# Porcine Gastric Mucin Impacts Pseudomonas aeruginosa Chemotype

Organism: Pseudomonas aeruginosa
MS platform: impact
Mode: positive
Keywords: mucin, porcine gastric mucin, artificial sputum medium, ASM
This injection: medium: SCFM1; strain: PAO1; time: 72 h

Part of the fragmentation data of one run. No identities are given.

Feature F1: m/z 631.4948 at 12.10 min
{"mz_values": [324.208,325.211,362.184,418.249,474.312,475.316,530.375,531.380,532.381,586.438,587.442,588.443,629.370],
 "intensity_values": [3,2,2,22,100,25,88,28,5,69,30,8,45]}

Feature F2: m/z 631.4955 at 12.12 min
{"mz_values": [362.186,418.249,474.313,530.374,531.378,586.437,587.442,588.447,629.371],
 "intensity_values": [4,19,91,74,24,73,27,5,100]}

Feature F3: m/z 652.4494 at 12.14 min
{"mz_values": [251.047,321.125,327.078,397.158,398.157,467.236,537.314,538.317,539.320,607.388,608.415,609.421,650.423],
 "intensity_values": [3,2,5,24,6,47,100,37,6,40,28,14,2]}

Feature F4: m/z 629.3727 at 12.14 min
{"mz_values": [100.046,269.239,324.206,362.185,363.189,398.162,418.250,468.237,474.312,530.374,538.316,569.311,586.438,608.393,609.400,626.397,627.534,629.373],
 "intensity_values": [1,1,2,2,1,1,11,4,39,37,7,1,36,1,2,1,1,100]}

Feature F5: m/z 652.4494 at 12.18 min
{"mz_values": [71.085,177.111,321.122,327.081,397.158,467.232,537.313,538.314,607.391,608.397,609.420,650.422,650.916],
 "intensity_values": [2,3,3,6,15,25,100,31,36,22,10,3,4]}

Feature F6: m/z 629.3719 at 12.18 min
{"mz_values": [69.067,123.079,133.085,163.146,203.177,223.067,239.239,259.132,269.251,283.262,307.208,315.197,327.076,348.215,362.191,367.366,398.156,399.151,418.254,454.844,463.252,464.459,468.238,474.314,530.373,538.317,581.566,586.437,587.446,598.390,609.401,625.517,626.484,627.378,627.661,629.374],
 "intensity_values": [2,1,2,1,1,2,1,1,1,3,1,2,1,1,2,1,3,1,7,1,1,1,4,25,25,7,1,20,11,1,3,1,1,2,2,100]}

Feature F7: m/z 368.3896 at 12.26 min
{"mz_values": [69.069,96.088,130.120,134.093,143.123,161.129,177.164,184.037,185.041,195.968,217.015,243.249,261.074,294.051,320.239,324.325,325.330,334.232,350.301,365.191],
 "intensity_values": [6,4,5,4,3,4,3,14,100,3,8,5,15,97,3,35,12,4,3,4]}

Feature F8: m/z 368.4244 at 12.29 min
{"mz_values": [71.083,80.945,88.110,102.090,109.102,123.024,129.091,142.122,167.015,185.042,195.135,200.164,213.115,217.017,221.115,223.130,240.270,257.270,262.082,276.114,283.262,294.053,309.093,311.313,324.324,350.349,365.187,368.426],
 "intensity_values": [3,2,2,7,3,2,2,2,1,25,1,2,2,2,1,2,1,1,10,1,2,55,2,1,11,1,3,100]}

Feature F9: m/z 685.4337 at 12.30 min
{"mz_values": [105.070,146.087,177.109,203.146,266.998,288.200,297.284,346.209,363.166,391.038,423.207,440.211,475.015,488.319,496.268,523.859,552.335,563.382,608.395,618.492,625.515,644.012,664.449,672.672,681.564,682.630,683.443,683.710,685.436],
 "intensity_values": [10,5,4,6,6,4,5,5,4,6,6,4,4,5,7,5,10,4,4,5,5,5,6,4,14,11,5,9,100]}

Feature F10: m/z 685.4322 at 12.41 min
{"mz_values": [85.100,116.104,133.083,152.152,162.087,177.113,197.226,239.122,311.292,341.023,353.194,355.066,415.432,439.194,440.379,442.374,483.291,496.266,552.335,575.323,603.456,630.380,638.440,664.450,681.350,682.592,682.943,683.554,685.435],
 "intensity_values": [5,5,5,4,4,6,5,5,6,5,6,6,4,5,4,4,4,10,6,5,3,6,4,5,4,6,4,5,100]}

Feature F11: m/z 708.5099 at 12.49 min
{"mz_values": [80.952,135.115,155.180,156.986,195.970,223.881,251.143,255.239,267.224,283.261,320.259,356.058,363.164,387.857,439.203,442.880,455.035,464.069,469.367,493.013,495.265,518.378,533.076,536.363,551.329,552.332,577.477,607.392,627.891,630.549,641.215,663.453,683.379,705.378,706.515,708.500],
 "intensity_values": [5,4,4,3,4,5,4,4,3,5,4,3,8,3,20,3,3,3,3,3,59,4,3,4,100,24,4,88,4,4,4,73,3,7,7,7]}

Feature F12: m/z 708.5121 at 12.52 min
{"mz_values": [139.145,165.164,166.090,181.050,197.073,221.115,226.946,255.231,260.164,283.277,303.145,343.315,383.142,419.220,439.207,456.662,460.248,495.266,509.460,522.865,542.894,551.328,554.360,589.515,607.391,608.395,636.393,648.499,663.451,664.459,665.459,669.007,704.560,705.138,705.389,706.463],
 "intensity_values": [4,4,4,3,4,4,4,4,4,7,3,4,10,3,22,3,3,82,4,4,3,100,4,4,75,52,3,3,53,47,5,5,4,6,6,13]}

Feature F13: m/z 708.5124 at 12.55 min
{"mz_values": [105.068,142.128,173.149,217.081,266.183,291.123,309.289,331.188,336.934,352.753,375.227,383.328,384.336,408.423,439.196,458.868,493.009,495.264,506.887,539.696,551.326,563.378,570.307,578.968,601.474,607.390,627.919,662.633,663.450,664.458,696.544,705.714,706.130,706.723,708.508],
 "intensity_values": [7,6,5,6,5,5,6,5,5,5,6,7,5,5,34,7,7,58,5,5,100,5,5,4,4,89,5,5,79,33,5,6,6,9,6]}

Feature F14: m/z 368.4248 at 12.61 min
{"mz_values": [60.079,83.085,124.089,129.909,136.879,145.031,162.906,183.024,185.041,186.046,203.052,220.079,237.144,260.075,262.080,268.262,269.267,294.054,324.327,325.327,326.329,365.098,366.105,368.424],
 "intensity_values": [2,3,1,1,1,1,1,2,17,3,7,1,1,1,2,3,2,21,18,7,2,5,1,100]}

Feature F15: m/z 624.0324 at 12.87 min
{"mz_values": [393.970,475.991,477.990,540.006,558.015,622.029,624.032],
 "intensity_values": [2,3,3,12,3,100,2]}

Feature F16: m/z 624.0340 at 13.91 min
{"mz_values": [475.992,477.989,540.006,558.015,622.029,624.034],
 "intensity_values": [2,4,11,4,100,2]}

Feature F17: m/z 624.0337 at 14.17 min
{"mz_values": [393.969,475.992,477.989,540.005,558.014,622.029,624.031],
 "intensity_values": [2,2,4,10,2,100,3]}

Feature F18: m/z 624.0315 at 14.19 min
{"mz_values": [393.970,455.987,475.991,477.988,540.005,558.016,622.029,624.033],
 "intensity_values": [2,2,2,5,11,3,100,2]}

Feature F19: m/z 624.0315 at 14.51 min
{"mz_values": [393.971,455.989,475.995,477.988,540.005,558.014,622.029,624.032],
 "intensity_values": [2,2,2,3,10,3,100,2]}

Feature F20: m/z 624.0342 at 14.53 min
{"mz_values": [393.969,475.992,477.987,540.005,558.016,622.029,624.033],
 "intensity_values": [2,2,5,11,4,100,3]}

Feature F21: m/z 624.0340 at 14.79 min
{"mz_values": [393.971,455.983,475.990,477.989,540.005,558.017,622.029,624.030],
 "intensity_values": [2,3,3,4,10,3,100,3]}

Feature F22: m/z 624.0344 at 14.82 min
{"mz_values": [393.969,455.986,475.992,477.988,540.005,541.009,558.017,622.029],
 "intensity_values": [2,3,3,5,11,2,3,100]}

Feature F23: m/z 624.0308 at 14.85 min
{"mz_values": [393.970,455.987,475.992,477.989,540.007,558.016,622.029,624.031],
 "intensity_values": [4,2,2,4,11,3,100,3]}

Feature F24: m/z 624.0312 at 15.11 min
{"mz_values": [393.970,455.986,475.993,477.988,540.005,558.014,622.029,624.034],
 "intensity_values": [3,3,3,4,11,3,100,2]}

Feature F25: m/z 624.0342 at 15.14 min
{"mz_values": [393.970,455.986,475.994,477.989,540.005,558.014,622.029],
 "intensity_values": [3,2,3,4,11,3,100]}

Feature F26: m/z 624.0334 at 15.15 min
{"mz_values": [475.991,477.988,540.005,558.016,622.028,624.029],
 "intensity_values": [2,4,11,3,100,3]}

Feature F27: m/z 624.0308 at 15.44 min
{"mz_values": [393.971,475.995,477.989,540.005,558.015,622.029,624.032],
 "intensity_values": [3,2,4,10,4,100,2]}

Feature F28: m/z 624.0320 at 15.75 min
{"mz_values": [475.991,477.990,540.005,558.016,622.029],
 "intensity_values": [3,4,10,3,100]}

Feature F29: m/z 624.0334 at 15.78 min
{"mz_values": [475.993,477.989,540.005,558.014,622.029,624.032],
 "intensity_values": [3,3,10,4,100,3]}

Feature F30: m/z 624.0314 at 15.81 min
{"mz_values": [393.970,455.986,475.992,477.987,540.005,558.017,622.029,624.028],
 "intensity_values": [2,2,3,4,11,4,100,2]}

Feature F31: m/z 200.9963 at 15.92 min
{"mz_values": [72.936,84.958,97.992,107.084,113.961,115.978,116.975,124.965,128.950,132.999,139.072,140.127,141.969,143.996,147.020,155.975,158.970,159.966,161.974,178.919,179.974,198.067],
 "intensity_values": [5,48,30,8,25,100,30,8,13,9,27,6,49,19,8,9,31,31,14,7,8,24]}
